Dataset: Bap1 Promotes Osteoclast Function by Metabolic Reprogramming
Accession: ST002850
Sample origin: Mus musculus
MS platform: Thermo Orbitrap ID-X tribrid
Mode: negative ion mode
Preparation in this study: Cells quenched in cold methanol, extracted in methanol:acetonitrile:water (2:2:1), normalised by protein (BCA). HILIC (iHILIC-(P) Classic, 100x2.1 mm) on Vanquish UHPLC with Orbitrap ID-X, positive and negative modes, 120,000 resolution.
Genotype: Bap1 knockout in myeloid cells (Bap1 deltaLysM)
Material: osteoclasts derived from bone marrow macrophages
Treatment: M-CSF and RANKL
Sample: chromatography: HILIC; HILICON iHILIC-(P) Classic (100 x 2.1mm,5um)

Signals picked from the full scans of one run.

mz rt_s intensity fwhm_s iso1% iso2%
473.218 66 1.6e5 7 26 -
413.197 66 1.4e5 7 23 -
440.208 66 1.1e5 7 25 -
279.124 66 1.1e5 7 - -
417.322 66 9.2e4 7 23 -
842.551 66 8.4e4 12 - -
123.902 66 6.7e4 10 - -
554.287 66 6.1e4 5 31 -
160.044 66 5.7e4 7 - -
868.563 66 5.3e4 13 61 -
844.564 66 4.4e4 12 - -
459.202 66 4.1e4 5 - -
91.030 67 2.2e5 5 9 -
101.061 67 2.1e5 7 - -
192.067 67 2.1e5 7 11 -
158.082 67 1.6e5 8 - -
121.029 67 1.1e5 7 - -
99.020 67 7.5e4 10 - -
226.181 67 6.1e4 10 - -
820.566 67 5.3e4 12 47 -
335.110 67 5.3e4 8 - -
150.023 69 1.2e5 8 - -
177.034 69 1.0e5 8 - -
178.051 69 8.7e4 5 10 -
115.076 69 6.4e4 7 - -
130.041 69 6.1e4 12 - -
194.013 69 5.8e4 10 - -
154.070 69 5.7e4 8 - -
165.041 69 4.3e4 13 - -
175.018 71 3.1e5 8 6 8
153.981 71 2.3e5 7 - -
173.025 71 1.2e5 7 - -
233.046 71 7.2e4 7 - -
122.033 71 7.1e4 7 - -
209.046 71 5.3e4 5 - -
528.310 71 4.6e4 7 31 -
820.573 71 4.1e4 12 61 -
118.041 71 4.1e4 5 - -
500.278 72 1.4e6 8 21 2
526.294 72 2.4e5 7 29 -
480.310 72 1.8e5 8 23 -
524.279 72 1.5e5 7 26 -
176.039 72 1.1e5 8 - -
498.263 72 8.2e4 8 20 -
147.066 72 6.8e4 5 - -
792.541 72 6.2e4 13 55 -
176.997 72 6.1e4 7 - -
502.295 72 4.8e4 7 - -
145.051 72 4.6e4 13 - -
462.299 72 4.4e4 7 - -
818.558 72 4.4e4 12 38 -
94.981 74 7.7e5 44 - -
129.019 74 3.1e5 5 4 -
478.294 74 1.9e5 7 22 -
83.025 74 1.7e5 8 - -
112.986 74 1.6e5 27 - -
452.279 74 1.5e5 8 19 -
114.936 74 1.4e5 17 - -
120.057 74 1.2e5 8 - -
436.283 74 1.1e5 7 23 -
68.014 74 6.7e4 12 - -
146.028 74 5.5e4 7 - -
106.041 76 1.8e5 7 5 -
87.045 76 8.8e4 7 - -
144.067 76 7.9e4 8 - -
85.030 76 7.4e4 8 - -
584.356 77 5.8e5 8 23 4
81.046 77 7.7e4 7 - -
186.114 77 6.9e4 7 - -
112.052 77 4.3e4 39 - -
556.325 79 1.0e6 5 19 4
582.340 79 2.2e5 7 30 -
144.012 79 1.0e5 5 5 -
155.002 79 7.2e4 14 - -
115.004 79 6.8e4 7 - -
137.036 79 6.7e4 7 - -
604.325 79 5.8e4 8 - -
92.025 79 4.8e4 10 - -
409.237 79 4.6e4 8 - -
554.346 79 4.5e4 5 - -
103.040 79 4.1e4 8 - -
110.976 81 1.6e5 8 - -
163.018 82 3.6e6 7 4 4
136.007 82 8.4e5 7 3 -
87.009 82 1.6e5 8 - -
115.040 82 1.5e5 8 5 -
80.965 82 5.4e4 7 - -
100.004 82 4.3e4 7 - -
91.022 84 1.2e5 39 - -
72.993 84 1.1e5 7 - -
163.017 86 1.2e5 10 21 14
73.029 86 4.6e4 7 - -
160.007 88 2.2e5 7 5 -
130.051 88 1.9e5 5 - -
147.023 88 6.3e4 5 - -
71.014 88 5.6e4 7 - -
189.034 88 5.2e4 7 - -
166.018 89 1.3e6 9 4 4
132.012 89 6.0e5 12 10 10
307.112 89 2.9e5 7 10 -
